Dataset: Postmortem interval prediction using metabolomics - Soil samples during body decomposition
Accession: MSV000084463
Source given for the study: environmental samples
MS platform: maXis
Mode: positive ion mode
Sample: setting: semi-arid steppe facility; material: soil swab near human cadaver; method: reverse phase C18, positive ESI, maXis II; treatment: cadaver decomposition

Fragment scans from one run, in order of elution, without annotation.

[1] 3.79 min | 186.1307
mass	Int. (%)
97.096	12
150.098	19
163.116	100
165.119	17
167.141	20
169.127	17
181.115	22
186.129	52

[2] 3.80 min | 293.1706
mass	Int. (%)
91.036	8
105.033	8
119.042	7
135.119	11
164.048	8
169.128	8
173.113	10
175.153	8
191.176	11
197.114	8
217.046	11
251.105	11
277.180	10
293.171	100

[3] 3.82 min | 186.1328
mass	Int. (%)
113.084	30
117.069	33
123.111	37
127.093	15
163.108	37
163.129	21
164.043	31
165.089	27
180.021	21
181.067	7
181.103	7
186.132	100

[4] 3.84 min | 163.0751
mass	Int. (%)
105.032	31
163.073	100

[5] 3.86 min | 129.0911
mass	Int. (%)
92.040	1
101.058	6
129.090	100

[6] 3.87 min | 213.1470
mass	Int. (%)
92.064	6
99.044	6
120.037	7
127.076	6
136.121	10
149.063	26
150.065	28
157.089	8
165.039	6
165.093	6
176.155	6
194.163	17
195.178	8
213.150	100

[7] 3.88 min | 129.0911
mass	Int. (%)
101.057	7
129.092	100

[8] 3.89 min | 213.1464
mass	Int. (%)
99.976	12
105.036	16
121.069	9
127.038	7
149.065	9
150.030	13
150.064	37
167.126	17
176.113	14
176.146	16
177.145	9
194.170	27
195.140	10
213.148	100

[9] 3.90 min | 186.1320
mass	Int. (%)
98.976	12
109.098	10
117.066	16
141.133	15
143.057	14
149.139	12
153.094	22
162.987	19
163.067	11
163.118	56
169.086	9
170.056	8
181.125	23
186.129	100

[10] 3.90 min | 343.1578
mass	Int. (%)
105.034	14
163.077	100
164.061	7
164.085	12
181.123	6
195.104	4
221.078	4
287.156	4
305.174	4
306.202	7
325.168	4
325.248	4
327.179	6
343.158	6

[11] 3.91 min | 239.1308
mass	Int. (%)
105.032	13
105.075	3
117.097	3
163.075	100
164.073	9
239.130	14

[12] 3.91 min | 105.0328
mass	Int. (%)
104.064	10
105.008	13
105.036	100

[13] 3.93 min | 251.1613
mass	Int. (%)
83.085	8
96.041	9
155.089	7
164.114	6
167.109	5
169.080	7
186.043	5
197.135	6
212.986	4
216.150	4
233.154	10
235.157	6
235.182	6
251.161	100

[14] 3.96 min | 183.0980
mass	Int. (%)
83.077	8
101.058	7
106.037	8
107.031	8
109.053	9
109.101	21
123.084	5
165.085	11
183.099	100

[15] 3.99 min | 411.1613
mass	Int. (%)
99.080	11
129.084	15
157.092	12
217.080	14
225.121	12
252.163	11
287.181	17
291.123	31
344.226	13
351.153	14
393.257	15
409.201	23
409.246	53
411.161	100

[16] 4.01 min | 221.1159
mass	Int. (%)
97.101	43
105.028	100
139.032	37
153.049	19
163.078	66

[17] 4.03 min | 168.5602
mass	Int. (%)
95.089	13
105.010	12
105.035	100
107.081	24
108.063	6
109.027	17
111.078	20
114.999	18
141.035	21
141.057	22
148.973	20
148.990	21
151.080	18
163.023	8

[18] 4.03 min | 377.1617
mass	Int. (%)
105.026	13
114.980	6
160.992	20
163.081	11
179.000	9
191.056	9
197.010	17
215.026	13
258.103	100
263.088	5
277.082	6
295.035	7
295.079	12
313.096	20

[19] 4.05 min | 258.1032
mass	Int. (%)
105.036	42
160.991	20
163.077	100
164.078	60
174.986	14
179.003	16
187.119	15
191.067	26
197.016	34
215.009	30
234.110	16
239.124	29
240.116	24
258.105	37

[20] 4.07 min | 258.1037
mass	Int. (%)
105.019	40
153.132	23
160.986	38
163.075	88
164.080	71
178.998	57
180.006	22
191.023	27
191.062	34
197.018	57
215.026	100
239.132	37
240.132	35
241.135	23

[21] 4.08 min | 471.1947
mass	Int. (%)
125.096	3
233.078	23
234.082	4
261.019	4
261.047	7
261.108	100
262.112	26
471.197	5

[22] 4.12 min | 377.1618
mass	Int. (%)
105.036	21
149.062	15
160.998	13
178.999	14
198.990	9
199.077	9
207.129	10
215.022	10
257.151	9
258.100	100
259.105	21
295.088	10
313.098	26
375.154	15

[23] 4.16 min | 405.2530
mass	Int. (%)
97.104	7
125.098	9
171.102	14
189.113	19
217.145	27
227.124	14
245.141	57
246.140	9
313.210	7
369.227	27
370.224	9
387.238	100
388.172	7
388.247	19

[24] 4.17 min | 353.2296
mass	Int. (%)
75.044	2
105.069	3
107.082	3
161.089	2
180.097	3
225.118	2
291.121	2
294.176	2
302.186	2
311.115	3
320.147	2
329.128	2
351.205	11
353.228	100

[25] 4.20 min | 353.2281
mass	Int. (%)
87.979	5
117.069	6
175.108	6
195.042	5
209.159	5
239.089	6
259.083	6
262.101	5
301.123	5
313.041	6
351.102	6
351.190	8
351.219	19
353.231	100

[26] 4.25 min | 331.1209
mass	Int. (%)
111.032	9
149.055	100
150.062	19
173.085	9
190.990	11
232.096	8
249.181	8
253.086	9
261.116	9
270.134	16
277.113	9
312.893	9
313.190	8
329.181	9

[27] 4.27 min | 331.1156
mass	Int. (%)
149.038	9
149.059	51
177.089	100
178.087	9
179.109	6
195.099	11
202.172	5
267.061	10
293.208	11
294.208	5
295.162	7
315.104	7
329.202	4
331.116	38

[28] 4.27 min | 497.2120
mass	Int. (%)
175.108	4
178.995	3
196.127	3
259.021	4
259.095	100
260.103	13
261.108	96
262.115	11
263.087	3
263.118	4
337.109	3
377.185	3
437.179	5
438.186	6

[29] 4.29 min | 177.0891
mass	Int. (%)
176.078	3
177.089	100
177.195	2

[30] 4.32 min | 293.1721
mass	Int. (%)
99.084	34
105.071	32
111.080	36
121.059	35
123.040	100
163.073	28
165.079	29
183.094	43
189.037	28
233.181	30
235.128	81
236.139	31
277.226	34
291.137	43

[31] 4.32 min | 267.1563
mass	Int. (%)
93.061	5
102.056	9
137.093	7
157.101	7
165.126	6
173.107	6
180.010	6
211.064	5
233.019	8
243.022	7
249.109	8
249.140	5
265.127	6
267.155	100

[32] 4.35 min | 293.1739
mass	Int. (%)
91.051	11
93.071	11
123.041	17
183.081	19
189.103	9
191.135	11
233.094	12
235.059	12
235.132	29
241.198	11
245.067	10
274.175	9
291.145	21
293.170	100

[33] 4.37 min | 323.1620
mass	Int. (%)
151.112	9
207.066	11
221.023	10
222.189	9
225.082	9
248.252	9
255.124	10
263.195	10
294.194	9
305.208	8
307.124	10
307.179	9
321.197	13
323.167	100

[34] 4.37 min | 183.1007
mass	Int. (%)
114.962	20
119.089	16
125.100	14
154.127	13
160.967	14
183.100	100

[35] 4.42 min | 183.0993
mass	Int. (%)
121.083	90
132.950	84
137.091	50
143.094	100
150.184	45
151.034	43
165.089	55
169.118	83
180.012	49

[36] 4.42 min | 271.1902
mass	Int. (%)
127.076	6
135.129	6
148.124	5
153.158	7
173.131	8
185.089	8
206.193	6
225.091	6
233.114	5
237.187	7
253.188	12
253.228	6
265.092	10
271.189	100

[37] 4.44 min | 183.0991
mass	Int. (%)
105.038	50
121.090	29
124.069	47
125.059	59
143.094	41
147.103	12
159.975	82
160.938	35
161.115	45
165.092	100
167.048	50

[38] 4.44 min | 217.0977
mass	Int. (%)
99.051	5
105.036	17
160.994	1
175.076	5
177.070	3
181.128	4
197.017	8
213.015	4
215.029	3
217.100	100

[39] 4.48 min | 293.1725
mass	Int. (%)
94.070	27
109.096	40
122.975	28
123.024	31
123.044	56
165.092	31
183.098	36
210.109	27
228.962	36
231.166	26
235.133	38
274.191	29
277.204	32
291.156	100

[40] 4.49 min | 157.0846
mass	Int. (%)
121.096	27
139.115	24
140.118	8
157.084	100

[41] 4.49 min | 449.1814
mass	Int. (%)
181.089	3
193.043	3
227.102	3
228.097	3
241.117	3
241.140	4
245.151	4
261.109	6
291.163	5
293.166	3
333.094	10
411.231	3
412.253	3
449.181	100

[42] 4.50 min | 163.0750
mass	Int. (%)
93.067	8
96.043	3
105.030	25
105.929	3
148.094	7
163.078	100

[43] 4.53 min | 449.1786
mass	Int. (%)
229.071	12
233.075	8
249.106	6
261.114	7
262.109	7
275.137	8
291.180	7
301.153	6
365.041	7
433.312	6
447.204	11
447.241	8
447.276	14
449.181	100

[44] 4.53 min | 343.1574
mass	Int. (%)
105.033	18
107.038	6
125.078	6
139.104	5
156.114	8
163.077	100
164.081	11
191.112	6
211.048	6
217.200	6
227.062	6
281.191	6
331.227	6
341.172	10

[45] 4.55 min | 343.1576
mass	Int. (%)
105.034	13
106.037	5
113.091	5
141.081	4
155.088	5
163.033	6
163.075	100
164.078	15
164.102	5
229.085	4
279.203	4
311.030	4
341.139	5
341.275	6

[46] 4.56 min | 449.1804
mass	Int. (%)
105.032	28
149.022	50
149.060	100
150.063	46
193.082	47
211.098	22
227.124	22
237.077	32
238.080	22
259.160	25
341.109	34
447.236	28
447.269	29
449.179	100

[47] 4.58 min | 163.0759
mass	Int. (%)
89.055	10
105.034	15
106.038	11
121.026	2
145.125	7
163.078	100

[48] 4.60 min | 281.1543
mass	Int. (%)
107.044	24
111.110	13
131.047	13
133.063	25
147.067	16
193.060	18
211.078	24
213.100	15
239.131	14
258.073	31
259.078	18
279.125	24
279.150	16
281.155	100

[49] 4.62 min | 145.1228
mass	Int. (%)
89.058	26
103.078	11
122.023	3
127.109	10
145.124	100

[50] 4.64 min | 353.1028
mass	Int. (%)
99.041	16
105.071	27
127.113	17
167.110	29
189.122	20
221.155	20
234.153	16
237.138	16
275.204	21
316.187	23
317.206	16
351.177	19
351.223	31
353.104	100

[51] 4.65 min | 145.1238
mass	Int. (%)
97.066	29
122.024	50
145.125	100

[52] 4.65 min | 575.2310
mass	Int. (%)
149.063	4
213.123	3
233.080	6
261.110	48
262.105	9
335.111	4
335.198	5
335.223	4
337.106	100
338.065	4
338.106	14
365.139	23
366.141	10
367.128	4

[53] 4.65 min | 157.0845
mass	Int. (%)
139.104	13
157.081	100

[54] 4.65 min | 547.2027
mass	Int. (%)
233.072	12
253.103	4
261.113	3
309.171	3
313.061	4
317.134	3
337.106	100
338.112	16
377.230	3
393.171	3
454.765	4
497.332	3
545.328	5
545.347	5

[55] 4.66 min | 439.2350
mass	Int. (%)
107.082	38
109.104	33
149.062	40
183.107	41
245.091	100
245.156	40
283.690	34
349.171	34
357.132	33
369.196	51
397.137	35
423.263	40
437.210	76
437.245	55

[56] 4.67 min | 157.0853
mass	Int. (%)
110.106	34
157.084	100

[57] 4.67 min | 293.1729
mass	Int. (%)
99.048	18
109.058	24
111.068	17
119.087	22
123.041	24
123.089	24
143.110	16
155.110	22
165.131	20
213.180	23
256.190	18
277.207	55
291.156	19
293.172	100

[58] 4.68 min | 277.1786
mass	Int. (%)
98.973	51
99.992	57
107.026	57
128.134	53
191.101	79
200.018	71
201.171	52
217.166	69
219.862	80
220.162	100
229.072	55
236.075	55
275.107	79
275.274	64

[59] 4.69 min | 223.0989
mass	Int. (%)
127.054	8
141.094	8
149.019	28
170.109	8
176.978	7
177.008	4
177.053	100
178.068	13
183.927	5
191.133	6
215.026	6
221.117	9

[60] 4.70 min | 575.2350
mass	Int. (%)
233.072	5
261.061	9
261.113	55
262.113	6
335.224	5
337.103	100
337.202	5
338.113	17
353.103	15
365.138	56
366.137	21
367.129	10
559.330	5
573.263	5

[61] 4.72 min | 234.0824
mass	Int. (%)
82.027	18
91.054	14
105.037	13
185.058	14
209.051	9
213.083	8
234.083	100

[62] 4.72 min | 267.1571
mass	Int. (%)
125.063	8
136.075	8
179.101	6
198.083	9
210.093	10
225.132	9
233.161	8
242.005	8
245.035	6
251.113	13
251.206	7
256.071	10
265.148	15
267.153	100

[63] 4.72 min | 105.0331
mass	Int. (%)
105.034	100

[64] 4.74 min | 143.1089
mass	Int. (%)
97.066	14
97.083	8
103.075	19
124.087	20
125.098	17
143.106	100

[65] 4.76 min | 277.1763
mass	Int. (%)
135.089	7
161.063	6
165.124	6
176.120	5
209.153	5
232.193	4
233.125	5
233.215	6
243.214	6
259.210	6
261.160	6
261.208	6
265.084	6
277.176	100

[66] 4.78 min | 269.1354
mass	Int. (%)
104.092	96
139.118	79
157.002	100
163.077	73
191.065	77
195.030	73
213.034	70
213.070	100
233.128	70
245.074	70
247.204	70
251.197	73
267.080	92
267.161	83

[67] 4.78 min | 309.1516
mass	Int. (%)
97.103	12
99.053	10
107.046	10
122.040	10
157.069	21
159.122	10
162.063	16
175.069	10
228.170	10
235.060	10
277.116	13
291.190	10
293.223	18
309.148	100

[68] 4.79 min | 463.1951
mass	Int. (%)
140.060	4
233.072	5
260.022	4
261.121	9
271.150	3
347.040	3
347.114	11
357.085	4
357.225	3
420.184	3
447.322	3
461.252	8
461.289	5
463.196	100

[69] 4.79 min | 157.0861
mass	Int. (%)
111.080	9
117.089	9
124.986	4
157.084	100

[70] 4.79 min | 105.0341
mass	Int. (%)
105.035	100
105.069	9
105.332	4

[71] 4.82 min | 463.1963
mass	Int. (%)
123.040	8
179.076	8
182.091	8
191.067	8
229.088	8
243.085	19
269.141	11
341.160	11
357.236	8
443.158	8
443.238	9
461.225	15
461.320	12
463.193	100

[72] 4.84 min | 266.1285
mass	Int. (%)
107.031	59
121.092	50
172.048	60
173.083	100
192.097	62
193.134	65
201.050	57
202.057	39
205.022	50
219.053	79
237.038	41
245.030	42
247.109	48
251.129	55

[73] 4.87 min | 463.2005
mass	Int. (%)
163.120	12
165.123	9
169.091	8
193.093	8
228.085	8
229.097	9
233.080	8
243.072	10
243.096	13
261.114	11
363.192	12
461.260	20
461.285	16
463.194	100

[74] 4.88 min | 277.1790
mass	Int. (%)
81.068	7
133.103	13
161.094	6
183.099	6
183.121	12
187.157	7
191.109	9
193.155	7
201.084	6
207.143	8
211.204	7
233.178	9
240.201	11
277.179	100

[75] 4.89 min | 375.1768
mass	Int. (%)
105.023	18
149.040	20
163.081	23
163.110	34
177.094	19
181.061	30
189.084	30
261.111	100
273.091	18
281.216	20
333.122	20
355.204	20
356.234	19
373.173	45

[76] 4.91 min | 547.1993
mass	Int. (%)
150.056	5
227.139	4
233.081	19
234.065	5
261.115	5
335.090	13
337.108	100
338.112	33
339.118	5
351.266	4
378.202	4
435.256	4
529.363	4
545.338	10

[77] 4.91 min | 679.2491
mass	Int. (%)
335.084	7
337.108	48
338.106	8
365.139	100
366.134	12
367.143	4

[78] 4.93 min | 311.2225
mass	Int. (%)
99.084	27
143.035	35
149.059	36
175.092	33
179.090	34
203.066	29
204.105	37
210.206	32
227.168	26
231.216	42
293.209	100
294.219	44
295.199	31
295.218	30

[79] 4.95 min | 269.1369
mass	Int. (%)
157.122	4
166.082	5
167.147	5
179.145	5
181.125	7
191.114	5
209.062	7
211.087	5
213.140	5
235.040	7
251.188	5
267.152	7
267.227	7
269.139	100

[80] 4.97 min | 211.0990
mass	Int. (%)
99.042	8
105.033	44
125.982	9
129.093	12
149.018	5
149.066	100
150.031	24
150.069	31
151.043	8
175.120	7
181.001	7
211.100	26

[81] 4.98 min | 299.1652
mass	Int. (%)
79.029	17
97.099	24
107.016	36
107.048	100
109.097	19
113.080	19
137.100	27
185.112	17
239.244	16
240.224	26
261.219	17
264.158	16
279.217	16
280.240	16

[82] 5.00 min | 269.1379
mass	Int. (%)
119.085	14
153.160	7
167.106	6
187.030	6
189.041	9
194.128	6
233.230	5
247.233	7
251.090	7
251.205	8
263.076	6
267.098	13
267.161	16
269.139	100

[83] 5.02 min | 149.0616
mass	Int. (%)
105.031	27
149.059	100

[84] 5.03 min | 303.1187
mass	Int. (%)
89.027	90
101.105	62
123.034	84
127.045	68
127.120	64
133.070	81
149.062	100
152.068	48
179.092	57
179.142	86
232.151	57
267.204	47
275.098	81
293.113	50

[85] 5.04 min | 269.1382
mass	Int. (%)
97.063	4
105.092	5
166.119	6
168.105	6
199.032	5
227.057	3
235.146	6
249.143	5
251.175	5
266.082	3
267.146	4
267.173	4
267.227	6
269.136	100

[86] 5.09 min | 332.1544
mass	Int. (%)
105.034	31
131.091	12
148.966	12
149.062	100
165.034	16
165.123	12
176.046	14
225.071	14
229.064	13
267.289	12
270.047	13
279.229	14
317.075	13
317.134	12

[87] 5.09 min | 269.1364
mass	Int. (%)
141.126	31
149.094	25
153.083	32
191.178	38
192.121	42
203.042	28
235.136	25
247.201	24
247.238	24
250.144	26
253.174	25
267.070	23
267.150	100
267.184	37

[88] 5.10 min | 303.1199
mass	Int. (%)
157.090	14
161.082	12
234.980	12
245.021	12
263.124	10
263.826	4
265.212	9
273.039	3
275.210	10
285.233	9
287.202	10
303.119	100

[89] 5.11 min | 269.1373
mass	Int. (%)
95.079	7
113.097	9
137.140	7
149.063	11
184.143	7
205.186	6
211.210	7
213.062	6
245.076	7
249.220	6
251.000	8
267.137	6
267.200	7
269.140	100

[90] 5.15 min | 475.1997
mass	Int. (%)
149.024	21
163.079	100
173.130	21
233.075	18
251.107	15
261.122	16
265.112	17
275.119	18
295.115	18
415.195	34
416.178	19
473.256	26
473.355	18
475.205	52

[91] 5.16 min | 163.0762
mass	Int. (%)
105.009	19
105.034	65
106.032	15
163.073	100
